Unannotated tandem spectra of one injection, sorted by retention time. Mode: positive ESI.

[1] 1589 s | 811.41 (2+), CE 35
{"mz_array": [736.74, 680.36, 737.45, 1165.62, 788.25, 722.82, 666.44, 789.00, 1164.64, 794.01, 1066.51, 1222.53, 728.06, 1166.58, 995.55, 793.35, 1065.39, 723.53],
 "intensity_array": [100, 70, 33, 20, 20, 18, 15, 11, 11, 8, 8, 7, 6, 6, 5, 5, 4, 4]}

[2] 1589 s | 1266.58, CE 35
{"mz_array": [1110.44, 1071.45, 1222.31, 1200.41, 1237.40, 1187.71, 1214.53, 1151.17, 790.69, 1104.28, 775.42, 702.18, 830.46, 1190.36, 450.30, 878.23],
 "intensity_array": [100, 78, 65, 58, 56, 41, 28, 25, 17, 16, 12, 12, 11, 10, 7, 7]}

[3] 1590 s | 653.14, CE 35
{"mz_array": [345.03, 521.05, 330.16],
 "intensity_array": [100, 24, 10]}

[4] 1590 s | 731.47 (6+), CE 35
{"mz_array": [831.88, 826.32, 799.34, 822.83, 793.69, 828.28, 709.86, 693.15, 790.02, 824.86, 1005.09, 964.53, 990.98, 950.31, 661.82, 838.19, 922.87, 689.05],
 "intensity_array": [100, 66, 54, 22, 18, 18, 15, 15, 11, 8, 8, 8, 7, 7, 7, 7, 6, 6]}

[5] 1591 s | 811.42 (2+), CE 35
{"mz_array": [736.91, 680.21, 788.51, 1165.50, 680.95, 722.77, 666.26, 1222.50, 1164.46, 794.02, 728.03, 1066.53, 1166.45, 793.32, 1221.50],
 "intensity_array": [100, 42, 24, 13, 13, 13, 10, 8, 7, 7, 6, 5, 5, 4, 4]}

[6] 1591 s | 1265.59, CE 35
{"mz_array": [1109.58, 968.59, 1232.63, 1215.41, 1051.70, 1216.07, 1061.81, 1039.94, 1243.29],
 "intensity_array": [100, 27, 11, 8, 6, 5, 4, 4, 4]}

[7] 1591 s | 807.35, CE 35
{"mz_array": [775.16, 613.15, 645.15, 684.06, 652.13],
 "intensity_array": [100, 36, 18, 5, 5]}

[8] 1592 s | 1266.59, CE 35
{"mz_array": [1247.28, 1208.05, 1251.93, 971.56, 1110.59, 1167.61, 1248.38, 972.47, 776.34, 1250.86, 1164.35, 1227.08, 424.27, 1059.46, 1137.01],
 "intensity_array": [100, 56, 43, 36, 32, 19, 13, 12, 10, 9, 8, 7, 6, 6, 4]}

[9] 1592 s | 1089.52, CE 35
{"mz_array": [735.30, 753.33, 927.30, 555.52, 717.31, 433.49, 390.46, 930.56, 926.20, 909.34, 389.03, 483.46, 905.83, 716.57, 406.50, 734.49, 614.32, 1075.14],
 "intensity_array": [100, 96, 88, 88, 67, 66, 51, 51, 49, 43, 42, 37, 36, 32, 30, 28, 27, 27]}

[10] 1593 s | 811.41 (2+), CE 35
{"mz_array": [736.76, 680.35, 737.49, 788.41, 1165.50, 793.58, 666.49, 722.77, 1222.56, 789.14, 1166.48, 1164.51, 727.98, 1065.47, 723.49, 1066.42, 995.43],
 "intensity_array": [100, 70, 36, 23, 21, 15, 14, 13, 9, 8, 7, 7, 6, 6, 6, 5, 5]}

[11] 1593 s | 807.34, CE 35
{"mz_array": [775.14, 613.31, 645.18, 684.15, 652.25],
 "intensity_array": [100, 34, 15, 5, 5]}

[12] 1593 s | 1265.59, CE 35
{"mz_array": [1149.42, 1212.83, 1208.21, 897.14, 1134.55, 1109.67, 770.28, 555.27, 1172.62, 1070.25, 1063.38, 713.74],
 "intensity_array": [100, 76, 58, 34, 22, 22, 21, 16, 13, 10, 10, 9]}

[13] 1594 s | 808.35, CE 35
{"mz_array": [776.19, 614.14, 646.22, 775.44, 613.08, 685.18, 653.16],
 "intensity_array": [100, 31, 13, 11, 8, 5, 4]}

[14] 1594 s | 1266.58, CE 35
{"mz_array": [1126.70, 1232.16, 1247.62, 1219.66, 1124.01, 1243.42, 767.62, 981.05, 1166.12, 1077.40, 1138.19, 1148.70, 1231.05, 628.37, 740.60, 662.47, 891.56, 1016.58],
 "intensity_array": [100, 95, 89, 70, 63, 53, 53, 51, 50, 43, 42, 30, 30, 24, 20, 20, 18, 18]}

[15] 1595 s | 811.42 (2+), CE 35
{"mz_array": [736.94, 680.18, 788.53, 1165.53, 681.01, 793.80, 722.95, 666.59, 1066.51, 1222.60, 1164.65, 1166.65, 737.95],
 "intensity_array": [100, 41, 18, 15, 14, 14, 14, 11, 6, 6, 6, 5, 5]}

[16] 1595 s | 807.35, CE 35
{"mz_array": [775.26, 613.17, 645.06, 652.16, 684.13],
 "intensity_array": [100, 32, 12, 6, 5]}

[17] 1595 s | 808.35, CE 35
{"mz_array": [776.27, 614.26, 646.23, 613.21, 775.48, 653.14, 731.52, 685.31],
 "intensity_array": [100, 29, 12, 8, 6, 5, 5, 4]}

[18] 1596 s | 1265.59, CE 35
{"mz_array": [1109.42, 1212.04, 1222.66, 1161.30, 1224.43, 1169.98, 641.18, 974.59],
 "intensity_array": [100, 39, 21, 17, 10, 10, 9, 9]}

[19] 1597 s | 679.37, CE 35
{"mz_array": [647.13, 629.42, 514.94, 522.19, 661.38, 636.07, 639.63, 395.20, 628.52, 464.26, 568.36, 603.65, 557.34, 655.79, 490.14, 649.55, 651.32, 647.77],
 "intensity_array": [100, 48, 33, 29, 23, 18, 17, 17, 17, 15, 15, 14, 13, 11, 11, 10, 10, 9]}

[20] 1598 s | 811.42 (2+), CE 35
{"mz_array": [736.89, 680.32, 788.50, 722.90, 1165.51, 666.16, 793.60, 1222.56, 1164.54, 666.98, 1066.46, 1166.55, 737.88, 727.86],
 "intensity_array": [100, 54, 19, 15, 14, 13, 9, 8, 7, 6, 5, 5, 4, 4]}

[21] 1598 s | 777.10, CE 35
{"mz_array": [606.74, 759.70, 741.48, 607.68, 686.27, 751.95, 666.15, 702.54, 746.59, 682.94, 601.12, 713.73, 747.59, 737.15, 757.88, 654.31, 709.86, 724.62],
 "intensity_array": [100, 79, 39, 38, 37, 36, 34, 34, 30, 27, 27, 26, 26, 25, 24, 22, 22, 21]}

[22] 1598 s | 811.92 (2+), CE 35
{"mz_array": [737.38, 680.92, 736.58, 788.93, 680.16, 1166.51, 1165.46, 794.06, 723.67, 666.86, 666.20, 722.80, 1067.46, 1223.53, 1066.52, 728.64, 1164.50],
 "intensity_array": [100, 45, 25, 21, 21, 12, 12, 11, 9, 9, 9, 7, 6, 6, 6, 5, 5]}

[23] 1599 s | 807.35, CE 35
{"mz_array": [775.17, 613.30, 645.11, 684.17, 652.34],
 "intensity_array": [100, 36, 16, 6, 6]}

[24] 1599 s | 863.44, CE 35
{"mz_array": [607.04, 795.06, 764.60, 849.67, 838.17, 831.29, 820.20, 841.62, 682.30, 848.45, 840.99, 829.31, 832.61, 847.26, 803.12, 816.80, 813.98, 791.66],
 "intensity_array": [100, 95, 84, 83, 80, 62, 57, 54, 52, 52, 51, 49, 47, 44, 43, 40, 38, 38]}

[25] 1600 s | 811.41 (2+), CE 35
{"mz_array": [736.97, 680.46, 788.46, 1165.51, 666.26, 736.34, 723.07, 679.81, 793.60, 1222.58, 1066.47, 1164.58, 1166.65, 681.43],
 "intensity_array": [100, 47, 23, 19, 12, 12, 12, 11, 10, 9, 7, 7, 5, 5]}

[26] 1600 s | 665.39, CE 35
{"mz_array": [646.60, 633.66, 575.73, 629.21, 628.41, 435.46, 344.95, 637.48, 488.17, 364.14, 471.28, 647.31, 626.25, 231.31, 619.31, 482.66, 542.48, 638.53],
 "intensity_array": [100, 92, 73, 71, 68, 49, 44, 44, 37, 31, 29, 23, 23, 22, 21, 19, 18, 16]}

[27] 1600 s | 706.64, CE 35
{"mz_array": [606.92, 658.14, 682.33, 690.78, 631.20, 396.39, 612.08, 695.14, 600.77, 683.54, 693.63, 655.95, 650.57, 684.31, 673.47, 493.77, 654.26, 688.93],
 "intensity_array": [100, 81, 57, 57, 50, 48, 47, 41, 38, 37, 36, 36, 36, 31, 30, 27, 27, 26]}

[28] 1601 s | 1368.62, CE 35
{"mz_array": [1206.52, 1348.70, 739.95, 1340.45, 1338.64],
 "intensity_array": [100, 100, 44, 22, 8]}

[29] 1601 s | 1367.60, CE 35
{"mz_array": [1349.81],
 "intensity_array": [100]}

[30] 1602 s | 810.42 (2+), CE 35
{"mz_array": [736.75, 680.23, 737.59, 1165.50, 788.33, 681.02, 666.26, 793.57, 1222.57, 722.76, 1164.47, 995.30, 1066.51, 728.03, 723.49, 1166.67, 794.47, 802.02],
 "intensity_array": [100, 50, 34, 18, 16, 15, 14, 11, 10, 8, 8, 7, 7, 7, 6, 5, 5, 4]}

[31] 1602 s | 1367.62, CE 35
{"mz_array": [1114.67, 1029.07, 1250.15, 1043.56],
 "intensity_array": [100, 57, 31, 21]}

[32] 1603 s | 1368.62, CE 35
{"mz_array": [611.42, 946.27, 959.49],
 "intensity_array": [100, 73, 63]}

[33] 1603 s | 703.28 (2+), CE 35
{"mz_array": [637.18, 549.19, 452.03, 527.29, 849.28, 1273.11, 564.20, 1127.11, 571.13, 680.99, 819.34, 298.20, 965.32, 679.98, 995.27, 771.08, 526.49, 498.27],
 "intensity_array": [100, 66, 49, 48, 45, 42, 41, 36, 35, 34, 31, 16, 14, 13, 13, 12, 12, 11]}

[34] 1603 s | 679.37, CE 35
{"mz_array": [502.82, 457.27, 561.95, 661.12, 665.96, 647.41, 634.72, 629.39, 614.97, 611.28, 592.87, 439.05, 522.20, 663.38, 653.24, 332.82, 452.14, 335.17],
 "intensity_array": [100, 71, 66, 60, 38, 38, 36, 30, 27, 26, 24, 24, 22, 20, 20, 19, 16, 15]}

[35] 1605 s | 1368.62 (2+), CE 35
{"mz_array": [1477.39, 702.69, 1340.58, 1253.69],
 "intensity_array": [100, 57, 17, 5]}

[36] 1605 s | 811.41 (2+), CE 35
{"mz_array": [736.89, 680.46, 1165.50, 666.18, 788.31, 679.83, 722.77, 793.57, 1222.54, 1164.44, 1066.42, 728.20, 1166.51, 788.96],
 "intensity_array": [100, 43, 16, 13, 12, 11, 10, 9, 7, 7, 6, 5, 5, 4]}

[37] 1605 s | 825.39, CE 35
{"mz_array": [716.37, 805.82, 671.46, 555.28, 733.99, 807.53, 812.51, 377.17, 429.12, 738.71, 471.18, 743.63, 658.06, 797.05, 649.36, 721.97, 453.28, 687.14],
 "intensity_array": [100, 58, 31, 23, 22, 20, 19, 18, 17, 16, 16, 16, 16, 13, 12, 12, 11, 11]}

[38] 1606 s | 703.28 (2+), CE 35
{"mz_array": [637.10, 549.11, 527.22, 1273.22, 564.20, 452.02, 681.13, 849.21, 571.24, 819.18, 771.05, 526.25, 498.26, 1127.29, 965.27, 518.03, 298.08, 539.99],
 "intensity_array": [100, 92, 56, 49, 44, 40, 33, 29, 29, 22, 22, 19, 19, 18, 17, 14, 12, 9]}

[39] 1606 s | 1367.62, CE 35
{"mz_array": [1301.31, 1169.06],
 "intensity_array": [100, 55]}

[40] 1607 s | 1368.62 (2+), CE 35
{"mz_array": [1044.27, 1172.99, 708.68, 1349.91, 537.11, 1809.29, 1090.50],
 "intensity_array": [100, 99, 63, 39, 37, 18, 15]}

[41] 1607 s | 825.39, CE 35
{"mz_array": [783.04, 793.57, 734.23, 806.60, 777.45, 716.54, 680.40, 817.16, 645.34, 663.14, 803.77, 441.54, 761.83, 470.89, 825.23, 602.54, 489.19, 792.16],
 "intensity_array": [100, 45, 38, 33, 33, 31, 23, 22, 22, 21, 19, 19, 17, 17, 15, 13, 13, 12]}

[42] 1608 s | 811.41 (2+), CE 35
{"mz_array": [736.70, 680.17, 737.38, 788.24, 1165.53, 666.56, 680.95, 723.07, 1164.46, 1222.55, 793.61, 728.02, 665.83, 1065.51, 1066.50, 788.97, 1166.53, 722.44],
 "intensity_array": [100, 53, 24, 18, 16, 15, 14, 13, 11, 9, 9, 7, 7, 6, 6, 5, 5, 5]}

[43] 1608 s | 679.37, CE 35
{"mz_array": [661.14, 502.80, 643.48, 647.08, 647.74, 490.90, 597.10, 561.10, 664.25, 653.81, 556.67, 662.38, 457.11, 650.43, 379.20, 632.30, 644.30, 527.42],
 "intensity_array": [100, 54, 54, 54, 45, 44, 40, 37, 34, 34, 33, 24, 22, 21, 20, 17, 17, 17]}

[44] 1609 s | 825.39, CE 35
{"mz_array": [811.20, 734.91, 811.98, 777.27, 628.56, 663.40, 407.25, 389.67, 553.96, 807.03, 749.07, 441.32, 809.60, 792.85, 661.77, 395.19, 633.08, 471.26],
 "intensity_array": [100, 57, 45, 24, 23, 17, 15, 15, 15, 15, 14, 12, 11, 10, 9, 8, 8, 8]}

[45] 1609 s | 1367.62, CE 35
{"mz_array": [761.18],
 "intensity_array": [100]}

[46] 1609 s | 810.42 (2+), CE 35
{"mz_array": [736.75, 680.15, 737.44, 788.21, 666.19, 680.91, 1165.54, 722.74, 1164.65, 793.64, 1222.58, 788.94, 1066.48, 727.70, 1166.55, 728.56, 1065.55, 1221.68],
 "intensity_array": [100, 55, 30, 18, 17, 17, 16, 13, 12, 12, 9, 9, 8, 6, 6, 6, 5, 5]}

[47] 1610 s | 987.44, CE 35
{"mz_array": [938.77, 948.62, 659.73, 968.39, 577.93, 406.45, 905.69, 665.46, 740.68, 969.48, 919.22, 796.12, 829.71, 893.15, 661.36, 321.33],
 "intensity_array": [100, 65, 34, 30, 19, 19, 18, 16, 16, 15, 14, 12, 11, 10, 7, 6]}

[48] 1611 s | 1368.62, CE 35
{"mz_array": [1331.16, 1331.76, 791.52, 606.54, 1341.19, 1349.40],
 "intensity_array": [100, 74, 60, 35, 33, 11]}

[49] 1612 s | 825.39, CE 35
{"mz_array": [669.13, 728.89, 774.11, 773.25, 762.33, 807.05, 800.77, 784.72, 465.34, 345.27, 741.40, 771.15, 441.30, 645.27, 561.45, 377.78, 423.51, 663.29],
 "intensity_array": [100, 90, 73, 54, 46, 43, 43, 42, 29, 27, 26, 20, 19, 17, 17, 15, 14, 12]}

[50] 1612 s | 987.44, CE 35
{"mz_array": [970.48, 963.85, 969.35, 719.36, 899.99, 941.09, 583.77, 448.20, 485.32, 979.38, 544.63, 677.68, 959.26, 814.50, 775.34, 614.98, 973.06, 394.42],
 "intensity_array": [100, 72, 53, 37, 32, 21, 14, 13, 12, 12, 10, 9, 8, 8, 8, 7, 6, 6]}

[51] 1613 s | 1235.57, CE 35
{"mz_array": [1213.61, 1130.80, 1201.60, 1187.75, 1068.29, 1191.11, 1200.71, 1014.14, 1044.46, 523.23, 1169.88, 1207.27, 842.58, 1199.68],
 "intensity_array": [100, 89, 78, 40, 25, 24, 24, 22, 16, 14, 12, 10, 7, 6]}

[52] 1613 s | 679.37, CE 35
{"mz_array": [647.15, 457.20, 661.12, 561.80, 438.89, 659.90, 485.11, 522.14, 615.32, 643.26, 490.50, 517.25, 500.51, 631.58, 588.87, 459.19, 503.06, 597.17],
 "intensity_array": [100, 69, 57, 40, 34, 32, 31, 29, 29, 29, 22, 22, 21, 21, 21, 20, 19, 19]}

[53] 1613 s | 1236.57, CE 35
{"mz_array": [1059.91, 1217.59, 971.93, 1201.11, 869.43, 1210.65, 1138.17, 1000.85, 1121.82, 1057.13, 1103.16, 957.29, 1124.72, 1134.14, 1174.58, 912.20],
 "intensity_array": [100, 40, 21, 20, 20, 17, 12, 11, 11, 10, 10, 8, 7, 5, 4, 4]}

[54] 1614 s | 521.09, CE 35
{"mz_array": [345.05],
 "intensity_array": [100]}

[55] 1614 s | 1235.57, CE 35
{"mz_array": [1164.31, 1206.50, 1204.90, 624.49, 603.85],
 "intensity_array": [100, 83, 43, 25, 17]}

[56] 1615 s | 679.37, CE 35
{"mz_array": [661.03, 647.09, 638.45, 665.74, 633.24, 457.10, 498.29, 503.86, 464.02, 662.40, 239.21, 531.23, 615.33, 656.31, 492.11, 484.02, 522.43, 517.24],
 "intensity_array": [100, 91, 65, 61, 54, 40, 33, 29, 28, 27, 24, 24, 24, 22, 22, 22, 22, 22]}

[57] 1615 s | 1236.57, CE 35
{"mz_array": [1059.74, 1217.58, 1040.76, 1027.35, 1129.90, 846.98, 986.22, 1141.71, 382.14],
 "intensity_array": [100, 75, 54, 42, 29, 25, 13, 12, 6]}

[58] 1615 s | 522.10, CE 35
{"mz_array": [345.09, 346.04],
 "intensity_array": [100, 88]}

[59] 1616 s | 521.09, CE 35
{"mz_array": [345.09],
 "intensity_array": [100]}

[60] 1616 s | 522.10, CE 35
{"mz_array": [346.06, 345.12],
 "intensity_array": [100, 52]}

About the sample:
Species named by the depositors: Spinacia oleracea
MS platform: LTQ-FT (Thermo Fisher Scientific)
This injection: cultivar: Wasesaradaakari; organism: Spinacia oleracea; tissue: leaf
Dataset: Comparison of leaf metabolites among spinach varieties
